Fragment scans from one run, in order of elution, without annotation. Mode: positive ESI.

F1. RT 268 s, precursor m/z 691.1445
356.057/100
358.054/62
357.061/25
359.058/25
360.049/13
374.063/4
361.058/3
140.157/2
359.654/2
106.089/2
242.733/2
353.404/2
141.993/2

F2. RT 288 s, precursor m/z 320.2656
318.240/100
215.066/71
265.025/69
273.914/63
278.254/62
208.945/58
263.214/56
149.099/55
286.926/53
310.082/53
245.228/52
243.900/48
119.156/44
183.930/42
287.836/42
257.902/40
265.274/40

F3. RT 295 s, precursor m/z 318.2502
316.226/100
230.886/66
237.210/60
284.152/60
316.327/58
237.903/57
232.909/56
216.937/54
275.916/50
192.891/49
298.880/47
201.081/44
257.059/44
275.163/44
148.937/42
308.378/42
293.163/39
144.185/36

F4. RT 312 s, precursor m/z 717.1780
370.073/100
372.071/41
371.075/34
373.073/14
388.897/8
715.451/7
374.073/7
509.130/7
365.173/7
319.247/7
321.108/6
365.306/6
566.580/6
401.923/6
500.966/6
673.422/6
226.021/5
702.053/5
227.188/5
714.230/5
370.664/5
279.051/5
467.833/5
390.074/5
406.836/5
640.821/5
123.113/5
337.669/5

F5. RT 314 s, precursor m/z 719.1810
370.075/100
372.070/50
371.078/18
374.070/18
373.075/13
661.272/9
717.151/8
184.073/7
347.734/7
563.770/7
343.854/7
471.161/7
371.120/7
284.948/6
565.103/6
525.788/6
375.078/6
414.148/6
158.814/6
580.784/6
536.821/6
371.166/6
435.942/6
559.791/5
289.784/5
318.224/5
391.455/5
216.188/5

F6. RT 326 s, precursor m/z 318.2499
107.978/100
177.124/98
174.981/95
172.113/90
257.915/81
316.232/76
266.097/75
275.899/75
282.304/75
255.890/73
275.100/73
313.235/73
300.981/63
112.081/60
250.294/60
315.189/60
316.284/60
253.078/57
293.903/57
152.947/56

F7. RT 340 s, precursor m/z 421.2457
324.866/100
388.308/93
144.075/90
178.111/83
213.075/83
297.118/80
335.164/80
400.819/78
379.053/77
142.914/75
313.213/75
419.073/74
165.162/73
262.888/73
109.890/67
191.862/65
199.099/65
241.235/65
389.332/65
418.275/65
153.083/64
229.078/64
300.260/64
306.275/62
348.090/59
128.912/58
322.318/58
374.046/58

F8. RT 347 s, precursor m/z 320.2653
318.239/100
130.992/28
154.049/24
282.274/23
282.889/21
318.184/21
224.256/21
297.142/20
300.198/20
253.199/20
259.794/19
260.889/19
155.979/18
314.730/18
226.954/17
316.809/17
242.950/17
142.950/16
277.770/16
317.121/16
300.916/15
241.859/15
278.902/15
299.052/15

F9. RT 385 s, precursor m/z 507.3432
421.218/100
422.223/93
274.810/90
261.102/73
213.115/72
292.009/70
405.961/70
265.977/68
424.146/68
133.089/67
177.084/66
488.764/65
158.964/63
353.833/63
504.785/63
271.145/62
372.216/62
133.994/61
505.342/61
177.108/59
280.262/59
361.172/57
485.523/57
337.139/56
388.155/56
454.753/56
504.301/56
141.053/55

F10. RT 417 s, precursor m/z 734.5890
184.072/100
185.078/17
265.961/13
679.646/10
511.210/10
649.005/9
350.068/9
98.986/9
479.223/9
549.786/9
126.872/8
406.258/8
156.994/8
452.138/8
108.127/8
377.350/8
459.194/8
372.804/7
376.318/7
554.709/7
197.975/7
291.208/7
379.316/7
443.166/7
666.624/6
732.552/6
186.079/6

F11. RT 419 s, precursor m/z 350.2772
304.260/100
164.105/64
297.904/46
324.877/44
194.119/43
318.167/43
117.132/42
152.004/41
96.059/40
123.084/40
301.969/40
336.986/40
299.144/39
151.102/38
180.097/37
275.282/36
302.886/35
124.077/34
234.905/34
306.264/34
289.039/33
348.288/33
97.062/32
165.111/32
307.237/32
184.102/32
269.849/32
209.970/31

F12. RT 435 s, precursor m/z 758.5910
184.072/100
755.454/18
185.072/18
756.547/14
551.485/12
581.753/11
226.951/9
737.301/9
103.948/9
617.112/9
215.174/9
649.613/9
575.226/9
631.877/9
692.973/9
162.128/8
405.344/8
222.140/8
423.311/8
669.755/8
666.778/8
573.492/8
695.410/8
352.824/8
585.208/8
250.175/7
250.902/7
146.981/7

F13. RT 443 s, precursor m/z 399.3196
352.204/100
122.097/97
211.915/93
177.116/88
263.043/88
354.047/88
155.976/87
265.968/87
337.209/87
313.109/84
321.204/81
161.056/79
184.075/79
197.153/78
130.999/76
239.874/76
180.984/75
193.016/75
111.080/73
329.100/72
161.986/69
333.170/67
195.030/66
195.105/66
353.965/66
365.161/66
275.952/64
189.045/63

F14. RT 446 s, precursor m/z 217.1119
133.969/100
145.012/90
215.127/81
179.198/77
160.123/73
114.016/71
117.973/59
147.114/59
116.844/58
176.963/53
175.966/49
205.058/49

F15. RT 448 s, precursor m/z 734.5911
184.072/100
732.547/18
185.079/10
168.107/8
348.284/7
287.172/7
106.029/7
718.238/7
441.208/6
726.027/6
183.854/6
584.246/6
356.229/6
155.063/6
549.338/6
561.175/6
186.078/6
392.317/6
579.351/6
155.083/6
531.803/6
149.094/5
412.210/5
549.506/5
363.251/5
445.296/5
108.071/5
288.921/5

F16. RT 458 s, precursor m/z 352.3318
335.293/100
336.295/46
317.286/14
299.272/13
212.205/12
109.101/12
237.185/11
350.269/9
291.914/8
159.128/8
177.167/8
97.095/7
289.290/7
137.098/7
138.136/7
153.127/7
227.197/7
195.175/7
110.110/7
209.153/7
300.278/7
123.115/6
238.788/6
162.978/6
249.845/6
304.264/6
178.073/6
179.188/6

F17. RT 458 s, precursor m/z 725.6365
374.302/100
375.304/19
376.305/10
723.497/9
615.714/7
422.309/6
723.349/6
413.273/6
689.077/6
328.238/6
551.504/6
608.680/6
721.414/6
357.172/5
344.204/5
398.794/5
553.898/5
129.997/5
338.946/5
418.161/5
657.797/5
186.078/5
347.326/5
356.240/5
450.707/5
301.150/5
351.014/5
459.164/4

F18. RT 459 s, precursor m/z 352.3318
335.293/100
336.298/31
350.187/25
307.297/19
173.131/12
153.125/12
225.187/12
175.144/10
334.289/10
145.096/10
179.790/10
320.221/10
335.392/10
181.129/10
302.249/9
133.098/9
238.192/9
164.161/9
205.147/9
95.087/9
195.147/9
147.143/8
228.224/8
335.250/8
350.347/8
123.117/8
289.290/8
333.911/8

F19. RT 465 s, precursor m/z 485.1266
261.136/100
465.006/91
341.328/88
482.314/88
447.212/84
109.068/82
169.014/79
226.056/79
231.899/79
421.243/78
231.109/70
233.110/69
150.043/66
360.206/66
440.811/63
156.982/61
223.084/61
378.151/60
283.171/58
374.100/58
390.220/58
344.149/57
257.264/55
301.054/55
312.229/55
207.046/52
283.053/52
295.095/52

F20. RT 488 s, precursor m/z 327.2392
325.274/100
124.124/25
325.330/23
230.248/22
259.096/21
133.084/20
257.251/20
271.165/20
289.293/20
325.201/20
155.907/19
301.026/19
231.131/19
325.149/18
167.021/18
186.219/18
231.866/18
147.025/17
285.264/15
201.033/15
271.234/15
297.904/14

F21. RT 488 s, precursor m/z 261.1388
259.080/100
114.063/72
259.205/62
147.119/60
259.111/54
161.099/43

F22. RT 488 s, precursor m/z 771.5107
184.072/100
769.617/17
757.551/16
184.908/15
178.996/14
169.120/12
185.081/12
339.185/11
621.385/11
627.524/11
337.274/11
433.238/11
418.349/11
149.056/10
395.278/10
736.428/10
292.187/10
517.699/10
734.560/10
129.901/10
172.932/10
339.285/10
393.197/10
767.465/10
155.009/10
340.296/9
487.257/9
493.314/9

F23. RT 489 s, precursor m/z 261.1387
259.078/100
201.829/80
200.988/71
238.060/67
172.119/61
258.008/59
200.129/50
222.110/50

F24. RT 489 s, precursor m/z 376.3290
335.917/100
306.258/92
304.217/86
360.232/78
199.881/77
344.016/77
245.085/75
271.168/74
274.151/74
239.295/70
315.197/70
219.061/67
358.147/67
333.289/66
337.995/66
374.302/64
262.785/63
121.110/62
213.197/62
371.400/60
332.290/59
263.208/58
222.125/53
266.059/53
203.069/52
156.927/51
360.950/48

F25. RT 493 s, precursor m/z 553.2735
551.351/100
419.180/35
528.298/20
177.119/20
516.283/18
165.098/17
533.300/17
373.438/17
385.709/17
302.069/16
450.910/16
150.053/16
523.313/16
509.502/16
550.808/16
528.624/15
181.796/15
391.171/15
166.086/14
550.636/14
182.984/14
253.066/14
488.219/14
516.251/14
287.148/13
482.805/13
268.974/13
294.777/13

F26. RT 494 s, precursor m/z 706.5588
184.074/100
554.255/25
375.223/24
670.863/14
639.421/14
553.272/13
155.125/12
226.953/12
173.075/10
672.957/10
563.373/10
687.584/9
703.946/8
275.160/8
480.334/8
158.962/8
617.334/8
290.058/8
615.442/8
355.291/8
206.108/7
311.249/7
375.274/7
640.493/7
380.282/7
428.250/7
632.442/7
236.090/7

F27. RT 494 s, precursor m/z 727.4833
184.073/100
725.457/79
349.184/32
170.118/32
541.352/32
220.131/29
345.297/29
118.155/28
524.474/28
338.283/27
184.094/27
449.234/27
405.308/26
423.111/26
240.093/26
441.300/26
369.290/25
583.299/25
370.204/25
375.232/25
430.253/25
531.354/25
725.915/25
553.271/24
283.261/24
377.250/24
377.319/24
200.948/23

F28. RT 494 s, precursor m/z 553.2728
551.353/100
282.276/35
419.191/26
550.626/17
271.073/16
527.938/14
550.332/13
188.103/13
349.205/13
539.548/13
527.838/13
551.244/13
194.090/12
168.100/12
177.148/12
284.807/12
378.677/12
277.027/12
372.217/12
441.241/12
113.064/12
378.793/12
387.266/12
551.186/12
114.090/11
191.113/11
306.125/11
184.891/11

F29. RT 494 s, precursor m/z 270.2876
102.089/100
266.832/64
200.213/62
169.053/51
176.984/50
172.947/44
234.061/43
167.085/42
151.108/41
236.784/41
238.210/41
143.083/36
230.955/35
239.283/34

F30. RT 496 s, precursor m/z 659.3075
657.365/100
639.318/65
391.156/64
194.112/59
381.291/37
638.308/37
588.389/35
606.405/34
353.213/33
617.765/33
298.694/31
376.335/30
278.012/28
657.447/27
338.031/26
339.217/26
510.203/26
525.327/26
616.865/26
657.176/26
353.093/25
358.320/25
647.800/25
601.681/24
583.237/24
601.208/24
294.299/23
617.448/23

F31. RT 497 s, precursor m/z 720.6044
184.074/100
637.302/43
659.285/40
581.245/18
717.252/15
674.294/14
674.723/13
181.027/13
333.213/13
714.921/13
185.886/13
442.324/12
316.236/12
717.418/11
665.767/11
349.183/11
603.767/11
693.675/11
172.911/11
551.187/11
241.201/10
582.251/10
638.360/10
390.294/10
402.254/10
526.180/10
718.943/10
446.897/10

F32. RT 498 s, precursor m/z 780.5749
184.074/100
575.507/15
577.512/12
146.982/12
599.492/11
597.483/8
757.546/7
735.440/7
394.310/7
377.312/7
373.243/7
660.299/7
263.240/6
283.171/6
220.125/6
577.577/6
267.271/6
143.136/6
777.464/6
165.165/5
238.908/5
340.281/5
458.836/5
777.575/5
497.403/5
505.348/5
127.112/5
164.998/5

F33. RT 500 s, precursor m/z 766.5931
184.075/100
762.600/22
226.955/15
185.073/13
157.095/13
736.405/11
166.066/11
528.400/11
682.892/11
401.210/10
760.582/10
487.270/10
430.912/9
627.531/9
494.906/9
701.104/9
183.051/9
439.230/9
558.300/9
582.310/9
697.101/9
729.560/9
177.109/8
205.132/8
318.994/8
662.388/8
754.543/8
763.317/8

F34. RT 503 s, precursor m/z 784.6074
184.073/100
782.566/31
146.981/11
577.512/11
599.489/9
781.547/9
185.078/8
597.488/7
780.566/6
782.501/6
723.495/5
124.999/5
186.079/5
578.526/5
575.510/5
123.118/5
653.188/4
335.246/4
399.208/4
581.594/4
98.988/4
304.970/4
526.216/4
236.907/4
337.186/4
339.279/4
523.167/4
230.994/4

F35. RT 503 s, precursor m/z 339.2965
133.086/100
290.889/100
337.105/97
337.144/95
336.266/82
291.894/80
323.254/77
337.234/77
155.949/75
268.971/72
109.097/70
301.131/65
127.015/58
165.019/58

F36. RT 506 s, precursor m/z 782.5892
184.073/100
780.548/52
146.981/32
185.079/19
599.491/12
575.505/9
577.511/8
162.922/8
585.035/7
209.196/7
741.906/7
508.286/7
723.492/7
184.892/7
159.972/6
340.288/6
578.505/6
264.261/6
126.006/6
504.346/6
581.254/6
637.571/6
653.229/6
762.608/6
780.423/6
399.208/6
400.218/6
781.018/6

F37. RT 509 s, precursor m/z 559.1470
557.376/100
557.325/77
282.277/63
549.325/63
513.291/56
158.975/55
360.882/53
275.042/51
556.347/50
493.416/47
305.882/46
344.027/45
352.925/44
160.970/43
377.142/43
151.149/42
525.318/42
553.815/42
299.059/41
131.914/40
358.059/40
491.989/40
557.630/40
309.168/39
513.219/39
384.917/38
227.042/38
337.333/38

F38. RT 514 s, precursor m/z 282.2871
247.242/100
265.248/95
142.121/65
226.218/57
195.174/48
198.186/46
252.096/45
151.151/42
154.138/41
115.087/40
114.095/37
248.258/34
266.258/34
97.099/33
100.076/33
177.164/33
135.116/32
156.133/32
184.162/32
213.907/32
127.849/30
95.085/29
121.102/29
238.874/29
177.114/28
267.256/28
212.208/28
216.920/28

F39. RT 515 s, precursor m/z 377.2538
165.062/100
171.116/85
246.052/80
331.223/70
375.251/68
366.022/65
238.189/63
350.265/59
310.352/58
244.964/57
375.290/57
267.268/54
256.996/53
243.093/51
324.229/51
334.311/49
344.655/49
369.746/47

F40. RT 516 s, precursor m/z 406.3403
360.323/100
221.174/79
149.129/72
270.226/61
207.164/60
246.027/58
262.253/58
283.277/53
324.300/53
360.233/53
250.182/51
332.150/51
289.212/50
337.143/50
386.192/50
306.129/48
404.348/46
267.167/45
361.257/45
238.146/44
404.204/44
223.176/42
402.957/42
389.195/40
206.145/39
361.325/38
391.325/38
202.033/37

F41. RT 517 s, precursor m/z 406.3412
360.320/100
221.169/92
361.325/74
315.066/66
125.003/63
284.296/56
220.125/55
369.703/55
272.924/54
337.172/54
378.341/54
213.941/52
250.182/52
338.273/52
360.134/51
343.264/50
348.150/49
150.092/48
193.143/46
362.338/46
322.240/45
167.088/44
230.194/44
175.964/42
232.124/41
359.881/41
285.203/39
303.930/39

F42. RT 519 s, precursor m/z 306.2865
304.257/100
304.302/71
105.872/58
144.173/55
227.026/53
275.048/52
204.003/49
205.201/49
224.146/49
304.130/48
283.187/44
276.048/43
137.128/42
221.059/41
247.868/41
158.977/39
171.827/39
105.040/38
247.135/38
265.151/38
292.057/37
164.850/35
208.187/34
277.031/33
230.995/32
271.729/32
192.069/31
183.229/30

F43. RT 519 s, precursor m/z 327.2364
284.294/100
285.299/19
325.274/5
286.298/5
167.146/3
207.218/3
301.341/3
214.221/2
325.145/2
171.887/2
196.171/2
197.134/2
162.131/2
228.227/2
281.760/2
242.212/2
308.266/2
266.267/2
283.127/2
95.091/2

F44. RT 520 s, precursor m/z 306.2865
304.259/100
304.295/30
304.117/13
289.148/12
235.113/11
248.837/11
304.223/11
156.912/11
161.096/11
291.096/10
154.121/10
262.753/10
277.042/10
229.850/10
269.226/9
275.034/9
256.279/9
303.049/9
109.861/9
171.136/9
219.801/8
303.246/8
174.992/8

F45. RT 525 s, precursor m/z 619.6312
310.310/100
311.313/33
332.293/16
617.364/14
617.525/11
226.967/9
306.276/9
291.079/9
112.121/9
519.330/9
616.860/8
143.143/8
599.916/8
555.455/8
125.094/8
234.232/8
293.280/8
258.107/7
123.117/7
353.135/7
491.151/7
553.824/7
475.767/7
583.367/7
198.183/7
335.184/7
97.064/7
163.145/7

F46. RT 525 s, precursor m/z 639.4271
332.291/100
333.297/40
637.396/30
333.337/29
546.354/27
463.215/27
506.185/24
607.807/24
569.314/24
340.189/23
393.078/23
566.637/23
636.909/23
215.057/23
572.134/23
96.024/22
229.229/22
501.010/22
583.252/22
327.218/21
334.245/21
593.075/21
549.563/21
186.092/21
266.143/21
635.634/21
571.315/20
250.050/19

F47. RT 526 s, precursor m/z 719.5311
291.145/100
184.072/39
226.950/23
165.090/18
292.145/16
158.970/14
419.261/10
716.421/8
364.291/8
133.093/8
218.920/8
281.102/8
715.420/8
463.296/8
261.114/7
282.268/7
543.414/7
293.153/7
445.162/7
220.137/7
579.400/7
449.163/7
194.118/7
430.926/7
704.633/7
240.087/6
276.204/6
617.330/6

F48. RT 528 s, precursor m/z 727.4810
184.073/100
371.159/35
711.361/24
371.210/21
510.324/21
662.342/21
281.045/21
723.485/21
232.148/20
367.188/20
146.998/19
459.893/19
266.169/19
350.288/18
264.837/18
397.234/18
692.381/18
261.107/18
311.298/18
155.105/17
346.300/17
145.084/17
367.270/17
592.227/17
385.229/17
207.117/16
456.287/16
725.347/16

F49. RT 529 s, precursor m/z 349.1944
347.130/100
347.163/78
267.336/62
347.287/60
271.909/58
302.243/50
347.251/50
271.313/45
321.326/39
304.252/34

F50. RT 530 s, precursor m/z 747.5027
385.235/100
184.072/32
386.239/28
679.445/7
745.580/6
291.942/5
355.925/5
387.237/5
745.433/5
744.423/5
744.583/5
744.510/5
388.863/4
184.008/4
202.910/4
235.943/4
327.143/4
556.876/4
744.971/4
185.081/4
339.811/4
257.101/4
599.478/4
744.547/4
505.120/4
583.304/4
328.667/4
383.400/4

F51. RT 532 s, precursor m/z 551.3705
548.358/100
133.086/91
481.252/84
548.411/78
465.250/77
213.078/74
185.119/70
327.201/67
459.901/64
481.298/64
253.139/63
524.852/62
134.068/60
504.248/60
173.078/59
272.283/58
425.217/58
270.282/57
283.278/57
549.842/57
446.380/55
386.241/52
241.046/50
163.097/49
162.983/48
520.818/48
549.296/48
527.298/47

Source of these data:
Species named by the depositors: Homo sapiens
Acquired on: maXis
Preparation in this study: Samples extracted with ethyl acetate or methanol; analysed by LC-MS/MS on a maXis qTOF instrument.
Clinical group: cystic fibrosis
Extract: ethyl acetate
Title: Lung cysticFibrosis tandemMS
